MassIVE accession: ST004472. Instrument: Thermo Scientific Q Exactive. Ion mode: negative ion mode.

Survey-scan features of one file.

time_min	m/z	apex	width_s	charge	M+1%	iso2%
9.67	256.236	1.3e5	98	-	-	-
9.69	92.928	5.6e5	4	-	-	-
9.69	85.999	5.4e5	6	-	-	-
9.69	96.969	2.0e5	29	-	-	-
9.71	119.947	4.2e5	2	-	-	-
9.71	73.029	5.2e5	7	-	-	-
9.72	278.000	1.2e5	16	-	-	-
9.72	283.087	1.3e5	42	-	-	-
9.74	120.016	1.5e5	60	1	16	-
9.74	208.985	7.1e5	6	-	-	-
9.74	167.021	5.3e5	7	1	7	-
9.74	159.066	1.3e5	17	-	-	-
9.75	181.966	4.6e5	5	-	-	-
9.75	112.040	3.7e5	15	-	-	-
9.75	235.953	2.3e5	26	-	-	-
9.75	183.963	1.6e5	5	-	-	-
9.76	350.109	7.8e5	10	1	15	-
9.76	123.963	3.4e5	1	-	-	-
9.77	156.030	2.7e5	7	-	-	-
9.77	87.009	2.2e5	8	-	-	-
9.77	131.043	1.2e5	2	-	-	-
9.78	73.029	5.4e5	3	-	-	-
9.78	130.132	3.8e5	2	-	-	-
9.78	131.139	1.2e5	4	-	-	-
9.79	143.107	3.9e5	263	-	-	-
9.79	96.045	2.1e5	15	-	-	-
9.79	418.000	1.6e5	6	-	-	-
9.79	115.040	3.8e5	11	-	-	-
9.79	101.024	2.6e5	11	-	-	-
9.79	184.025	2.4e5	16	-	-	-
9.79	130.043	1.7e5	2	-	-	-
9.80	157.123	4.8e5	315	-	-	-
9.80	140.035	4.7e5	16	1	8	-
9.82	83.025	4.3e5	7	-	-	-
9.82	101.061	3.5e5	9	-	-	-
9.82	521.032	2.3e5	13	-	-	-
9.82	277.083	2.1e5	26	-	-	-
9.82	646.047	1.3e5	10	-	-	-
9.83	73.029	5.0e5	4	1	3	-
9.83	286.978	1.3e5	20	-	-	-
9.84	128.035	5.4e5	5	-	-	-
9.84	124.051	1.0e6	4	-	-	-
9.84	123.965	3.7e5	2	-	-	-
9.86	499.050	4.2e5	12	1	15	19
9.86	251.017	3.0e5	16	-	-	-
9.86	624.065	2.1e5	9	-	-	-
9.86	749.080	1.5e5	9	-	-	-
9.87	85.999	6.2e5	12	-	-	-
9.87	87.009	2.1e5	4	-	-	-
9.88	106.981	2.2e5	32	-	-	-
9.90	187.003	2.7e5	50	-	-	-
9.90	125.006	6.5e5	40	-	-	-
9.90	73.029	4.9e5	2	-	-	-
9.90	115.076	3.0e5	18	-	-	-
9.90	150.022	1.6e5	19	-	-	-
9.91	101.061	3.4e5	5	-	-	-
9.91	407.098	1.3e5	24	-	-	-
9.91	126.011	5.2e5	36	-	-	-
9.92	106.041	2.1e5	4	-	-	-
9.92	81.953	1.6e5	38	-	-	-
9.92	115.040	3.7e5	4	-	-	-
9.93	128.035	4.7e5	5	-	-	-
9.94	87.008	1.9e5	2	-	-	-
9.94	101.060	3.4e5	3	-	-	-
9.96	124.050	8.1e5	1	-	-	-
9.96	125.004	3.0e5	33	-	-	-
9.99	115.040	3.7e5	7	-	-	-
9.99	101.024	2.6e5	3	-	-	-
9.99	129.055	3.0e5	310	-	-	-
9.99	122.976	2.5e5	6	-	-	-
10.00	73.029	5.0e5	9	-	-	-
10.01	123.963	9.6e5	7	-	-	-
10.01	114.936	1.3e5	4	-	-	-
10.01	616.129	1.2e5	13	-	-	-
10.01	124.050	7.5e5	2	-	-	-
10.01	130.051	1.6e5	10	-	-	-
10.03	101.061	3.1e5	4	-	-	-
10.04	128.035	4.6e5	1	-	-	-
10.04	142.998	1.6e5	5	-	-	-
10.06	128.035	4.6e5	6	-	-	-
10.06	149.047	3.2e5	69	-	-	-
10.09	73.029	4.9e5	4	-	-	-
10.09	150.039	2.9e5	68	-	-	-
10.09	128.071	1.8e5	57	-	-	-
10.09	142.998	1.4e5	10	-	-	-
10.09	114.936	1.4e5	4	-	-	-
10.10	131.043	1.3e5	6	-	-	-
10.11	115.040	3.3e5	2	-	-	-
10.11	102.056	1.8e5	19	-	-	-
10.11	119.035	1.4e5	13	-	-	-
10.13	247.166	4.8e5	17	-	-	-
10.15	124.051	7.7e5	7	-	-	-
10.15	101.061	3.2e5	11	-	-	-
10.15	114.936	1.4e5	5	-	-	-
10.16	115.040	4.0e5	2	-	-	-
10.17	128.035	4.4e5	3	-	-	-
10.19	123.963	7.8e5	4	-	-	-
10.20	356.171	1.8e5	97	-	-	-
10.21	152.048	2.6e5	24	-	-	-
10.22	124.050	4.2e5	3	-	-	-
10.22	115.040	3.6e5	4	-	-	-
10.23	123.962	7.0e5	3	-	-	-
10.23	128.035	4.1e5	4	-	-	-
10.24	122.976	3.4e5	44	-	-	-
10.24	112.985	1.4e5	137	-	-	-
10.28	124.052	7.0e5	3	-	-	-
10.28	115.040	3.5e5	6	-	-	-
10.28	101.024	2.3e5	12	-	-	-
10.28	142.998	1.2e5	6	-	-	-
10.29	73.029	5.1e5	79	-	-	-
10.31	123.963	6.4e5	4	-	-	-
10.34	123.962	6.0e5	2	-	-	-
10.35	283.078	2.5e5	36	-	-	-
10.36	124.051	6.4e5	3	-	-	-
10.38	101.061	3.2e5	85	-	-	-
10.39	130.136	5.7e5	3	-	-	-
10.39	124.052	5.6e5	2	-	-	-
10.40	123.963	5.9e5	2	-	-	-
10.40	130.040	5.6e5	4	-	-	-
10.43	123.964	5.2e5	2	-	-	-
10.45	124.051	5.9e5	4	-	-	-
10.48	87.020	1.3e5	33	-	-	-
10.48	130.040	3.7e5	3	-	-	-
10.49	130.135	3.2e5	5	-	-	-
10.49	163.040	1.6e5	39	1	12	-
10.50	124.984	1.2e5	8	-	-	-
10.51	123.963	5.2e5	3	-	-	-
10.52	124.051	5.1e5	8	-	-	-
10.55	130.039	2.7e5	4	-	-	-
10.56	130.135	2.3e5	8	-	-	-
10.64	124.052	4.5e5	6	-	-	-
10.66	123.963	4.4e5	5	-	-	-
10.69	116.111	1.9e5	3	-	-	-
10.73	124.050	3.8e5	3	-	-	-
10.74	278.161	1.4e5	5	1	13	-
10.76	116.111	2.4e5	4	-	-	-
10.76	297.145	1.9e5	38	-	-	-
10.76	125.900	1.2e5	2	-	-	-
10.77	241.086	3.2e5	55	-	-	-
10.78	152.048	2.9e5	31	-	-	-
10.79	123.963	4.1e5	7	-	-	-
10.79	102.056	2.4e5	31	-	-	-
10.79	179.067	1.2e5	30	-	-	-
10.85	123.962	3.3e5	6	-	-	-
10.88	124.051	3.7e5	13	-	-	-
10.88	116.111	2.8e5	3	-	-	-
10.89	123.963	3.8e5	5	-	-	-
10.92	124.052	2.8e5	4	-	-	-
10.98	123.963	3.1e5	7	-	-	-
11.00	116.031	3.1e5	4	1	9	-
11.00	179.988	1.3e5	6	-	-	-
11.02	537.664	1.2e5	21	-	-	-
11.10	180.143	1.5e5	12	1	10	-
11.13	514.672	1.7e5	25	-	-	-
11.14	327.063	1.7e5	33	-	-	-
11.14	525.664	2.4e5	24	-	-	-
11.16	262.069	2.3e5	35	-	-	-
11.16	163.040	1.8e5	36	1	12	-
11.17	93.034	1.3e5	87	-	-	-
11.20	526.166	1.3e5	18	2	53	-
11.24	225.015	3.8e5	11	1	10	-
11.24	208.934	1.8e5	11	-	-	-
11.24	172.958	1.7e5	15	-	-	-
11.24	119.050	1.3e5	71	-	-	-
11.24	235.953	3.9e5	14	-	-	-
11.24	278.000	1.5e5	22	-	-	-
11.25	116.032	3.6e5	7	-	-	-
11.25	183.004	1.6e5	62	-	-	-
11.25	124.984	1.5e5	26	-	-	-
11.28	124.052	2.1e5	3	-	-	-
11.28	140.964	1.3e5	3	-	-	-
11.30	116.111	3.9e5	2	-	-	-
11.30	501.664	2.9e5	17	-	-	-
11.31	513.664	2.2e5	15	-	-	-
11.31	525.158	1.2e5	14	-	-	-
11.32	123.963	3.3e5	2	-	-	-
11.33	524.656	2.5e5	15	-	-	-
11.33	502.166	1.3e5	17	-	-	-
11.34	123.962	2.9e5	2	-	-	-
11.36	116.111	4.0e5	3	-	-	-
11.36	124.051	3.5e5	9	-	-	-
11.36	141.070	1.4e5	3	-	-	-
11.37	116.031	4.3e5	2	-	-	-
11.39	418.000	1.5e5	32	-	-	-
11.40	116.032	4.3e5	1	-	-	-
11.40	123.963	3.7e5	3	-	-	-
11.40	140.963	1.5e5	3	-	-	-
11.42	124.052	3.8e5	4	-	-	-
11.43	156.990	6.1e5	80	1	7	9
11.44	85.999	7.8e5	104	-	-	-
11.44	210.999	2.1e5	49	1	12	-
11.44	209.949	3.4e5	4	-	-	-
11.44	136.891	2.1e5	3	-	-	-
11.44	119.947	2.0e5	4	-	-	-
11.44	170.833	1.3e5	3	-	-	-
11.45	134.894	6.9e5	3	-	-	-
11.45	197.808	6.7e5	2	-	-	-
11.45	160.842	6.4e5	2	-	-	-
11.45	162.839	6.3e5	2	-	-	-
11.45	195.810	5.2e5	2	-	-	-
11.45	181.966	4.8e5	3	-	-	-
11.45	226.996	4.8e5	3	1	8	31
11.45	173.004	4.7e5	3	-	-	-
11.45	199.805	3.4e5	2	-	-	-
11.45	132.867	2.9e5	26	-	-	-
11.45	92.928	2.4e5	2	-	-	-
11.45	164.836	2.3e5	2	-	-	-
11.45	183.963	1.8e5	4	-	-	-
11.45	94.925	1.7e5	2	-	-	-
11.45	175.001	1.6e5	3	-	-	-
11.45	329.152	1.3e5	3	-	-	-
11.45	142.998	1.3e5	3	-	-	-
11.45	176.981	1.3e5	7	-	-	-
11.46	83.025	5.6e5	56	-	-	-
11.48	116.031	3.7e5	4	-	-	-
11.48	116.112	4.6e5	8	-	-	-
11.49	141.071	1.4e5	6	-	-	-
11.49	218.006	1.2e5	21	-	-	-
11.50	123.963	4.0e5	3	-	-	-
11.52	290.102	1.3e5	6	-	-	-
11.52	116.111	4.6e5	3	-	-	-
11.52	352.121	2.5e5	7	1	11	12
11.54	124.052	3.6e5	1	-	-	-
11.54	234.975	1.2e5	33	-	-	-
11.56	124.051	5.2e5	4	-	-	-
11.56	141.071	1.4e5	3	-	-	-
11.57	116.031	6.1e5	6	-	-	-
11.57	123.962	5.1e5	3	-	-	-
11.57	125.900	2.8e5	37	-	-	-
11.57	378.149	1.9e5	7	-	-	-
11.57	258.083	1.3e5	15	1	15	-
11.58	379.145	9.2e5	8	-	-	-
11.58	198.074	5.6e5	36	-	-	-
11.58	116.111	5.5e5	1	-	-	-
11.58	419.666	1.6e5	6	2	45	-
11.58	134.865	1.7e5	23	-	-	-
11.59	247.068	8.2e5	8	-	-	-
11.59	222.046	3.1e5	10	-	-	-
11.59	136.051	2.1e5	5	-	-	-
11.59	203.023	3.9e5	26	-	-	-
11.59	250.076	1.9e5	7	-	-	-
11.59	242.051	1.4e5	9	-	-	-
11.59	274.060	1.4e5	8	-	-	-
11.60	220.049	9.2e5	11	-	-	-
11.60	123.902	7.8e5	55	-	-	-
11.60	215.032	2.0e5	12	-	-	-
11.60	140.964	1.2e5	2	-	-	-
11.61	123.962	4.4e5	2	-	-	-
11.61	145.025	1.8e5	5	-	-	-
11.61	94.972	1.6e5	44	-	-	-
11.62	314.119	6.3e5	3	-	-	-
11.62	122.033	1.7e5	365	-	-	-
11.62	384.087	1.2e5	3	-	-	-
11.62	423.174	8.5e5	8	1	11	8
11.62	115.040	4.9e5	81	-	-	-
11.62	196.061	3.3e5	9	1	12	-
11.63	92.975	3.5e5	55	-	-	-
11.63	546.154	4.1e5	7	1	15	-
11.63	158.020	3.4e5	5	-	-	-
11.63	317.048	1.5e5	5	-	-	-
11.63	515.101	1.3e5	5	-	-	-
11.64	138.019	8.2e5	60	1	9	-
11.64	523.127	5.9e5	8	1	13	-
11.64	144.030	4.5e5	8	-	-	-
11.64	185.022	3.6e5	5	-	-	-
11.64	106.041	3.1e5	1	-	-	-
11.64	119.035	2.8e5	36	-	-	-
11.64	116.031	9.3e5	3	1	12	-
11.64	146.045	7.5e5	5	1	5	-
11.64	112.040	6.9e5	3	-	-	-
11.64	337.246	1.6e5	5	-	-	-
11.64	126.019	1.6e5	10	-	-	-
11.64	276.054	1.4e5	5	-	-	-
11.64	278.070	1.3e5	6	-	-	-
11.64	148.007	1.3e5	3	-	-	-
11.65	675.095	6.1e5	3	1	24	6
11.65	199.969	4.8e5	8	-	-	-
11.65	116.035	2.9e5	3	-	-	-
11.65	698.122	2.6e5	4	1	20	-
11.65	139.051	1.9e5	5	-	-	-
11.65	96.960	1.4e5	12	-	-	-
11.65	336.841	1.4e5	3	-	-	-
11.65	527.133	1.3e5	4	-	-	-
11.65	94.030	7.3e5	30	1	7	-
11.65	261.028	3.8e5	6	-	-	-
11.65	127.006	1.9e5	7	-	-	-
11.65	173.081	1.6e5	6	-	-	-
11.66	485.085	7.1e5	5	1	16	-
11.66	239.087	5.0e5	6	-	-	-
11.66	111.020	2.0e5	10	-	-	-
11.66	206.010	5.8e5	18	-	-	-
11.66	106.981	5.0e5	3	-	-	-
11.66	116.035	3.3e5	2	-	-	-
11.66	194.960	1.6e5	4	-	-	-
11.66	188.075	1.4e5	5	-	-	-
11.66	196.072	1.3e5	6	-	-	-
11.66	279.094	1.3e5	7	-	-	-
11.67	125.004	7.3e5	6	-	-	-
11.67	624.065	3.4e5	5	1	16	25
11.67	117.069	2.9e5	13	-	-	-
11.67	749.080	2.2e5	5	1	24	31
11.67	587.072	1.9e5	4	1	23	-
11.67	356.113	1.6e5	6	-	-	-
11.67	117.037	1.4e5	1	-	-	-
11.67	501.046	1.3e5	4	-	-	-
11.68	221.066	2.5e5	5	-	-	-
11.68	374.036	1.8e5	5	-	-	-
11.68	105.019	1.6e5	9	-	-	-
11.68	499.050	8.4e5	5	-	-	-
11.68	183.974	1.4e5	8	-	-	-
11.69	112.040	7.6e5	6	-	-	-
11.69	106.981	5.3e5	3	-	-	-
11.69	312.086	2.4e5	9	-	-	-
11.69	874.093	1.3e5	5	-	-	-
11.69	81.953	3.7e5	6	-	-	-
11.69	337.237	1.4e5	7	-	-	-
11.69	342.082	1.3e5	7	-	-	-
11.70	94.030	7.6e5	5	-	-	-
11.70	115.040	4.7e5	11	-	-	-
11.70	173.093	3.2e5	6	-	-	-
11.70	125.900	2.6e5	4	-	-	-
11.70	259.039	1.3e5	6	-	-	-
11.71	309.087	3.4e5	8	-	-	-
11.71	341.113	3.1e5	5	-	-	-
11.71	118.078	1.3e5	8	-	-	-
11.72	89.043	3.3e5	4	-	-	-
11.73	150.023	2.1e5	6	-	-	-
11.73	212.059	1.2e5	7	-	-	-
11.73	114.936	3.1e5	29	-	-	-
11.73	521.033	1.4e5	13	-	-	-
11.74	185.154	3.0e5	3	-	-	-
11.74	92.062	1.2e5	5	-	-	-
11.74	184.994	3.7e5	2	-	-	-
11.74	175.024	1.8e5	7	-	-	-
11.74	221.155	1.7e5	2	-	-	-
11.74	92.006	1.3e5	3	-	-	-
11.75	370.057	1.7e5	7	-	-	-
11.75	301.151	2.7e5	11	-	-	-
11.76	123.964	6.3e5	2	-	-	-
11.76	94.030	5.4e5	7	-	-	-
11.76	125.900	2.4e5	5	-	-	-
11.76	242.043	1.6e5	7	-	-	-
11.76	167.013	1.4e5	13	-	-	-
11.76	245.221	1.3e5	4	-	-	-
11.76	92.063	1.5e5	2	-	-	-
11.77	181.966	1.9e5	7	-	-	-
11.78	123.963	4.9e5	2	-	-	-
11.78	116.110	4.5e5	5	-	-	-
11.79	134.047	2.5e5	9	-	-	-
11.79	208.985	2.3e5	5	-	-	-
11.80	73.020	2.5e5	6	-	-	-
11.80	128.071	2.4e5	16	-	-	-
11.80	336.060	1.4e5	11	-	-	-
11.80	135.971	3.5e5	29	-	-	-
11.80	392.039	1.5e5	6	-	-	-
11.81	74.999	3.2e5	6	-	-	-
11.81	137.986	1.3e5	15	-	-	-
11.81	185.154	4.3e5	5	-	-	-
11.81	125.900	1.8e5	5	-	-	-
11.81	92.062	1.4e5	4	-	-	-
11.82	140.986	1.4e5	17	-	-	-
11.83	117.038	4.1e5	8	-	-	-
11.83	101.024	3.2e5	95	-	-	-
11.83	221.155	3.0e5	5	-	-	-
11.83	114.056	2.7e5	7	-	-	-
11.83	366.150	2.2e5	15	-	-	-
11.83	165.019	3.3e5	17	-	-	-
11.83	74.999	3.3e5	3	-	-	-
11.83	227.067	1.8e5	18	-	-	-
11.83	121.972	1.8e5	17	-	-	-
11.83	327.046	1.5e5	10	-	-	-
11.84	92.006	2.2e5	6	-	-	-
11.84	182.971	2.1e5	21	-	-	-
11.84	292.061	1.9e5	8	-	-	-
11.84	74.003	1.2e5	5	-	-	-
11.84	378.149	4.1e5	48	-	-	-
11.84	122.045	3.1e5	8	-	-	-
11.84	304.061	1.9e5	16	-	-	-
11.85	173.056	7.0e5	7	-	-	-
11.85	191.019	2.4e5	56	-	-	-
11.85	127.051	1.4e5	7	-	-	-
11.85	73.029	4.5e5	9	-	-	-
11.85	155.046	1.6e5	6	-	-	-
11.85	152.995	1.3e5	11	-	-	-
11.87	73.020	2.9e5	4	-	-	-
11.87	171.066	1.5e5	10	-	-	-
11.87	184.992	2.4e5	2	-	-	-
11.87	118.968	1.3e5	14	-	-	-
11.88	122.975	8.2e5	20	-	-	-
11.88	117.038	4.4e5	3	-	-	-
11.88	124.991	2.8e5	19	-	-	-
11.88	245.166	1.6e5	6	-	-	-
11.88	518.101	2.4e5	7	-	-	-
11.88	125.900	2.3e5	3	-	-	-
11.88	144.030	1.2e5	8	-	-	-
11.89	565.228	1.8e5	46	-	-	-
11.90	135.030	3.9e5	9	-	-	-
11.90	117.038	4.6e5	1	-	-	-
11.90	159.029	4.3e5	20	-	-	-
11.91	184.993	4.4e5	4	-	-	-
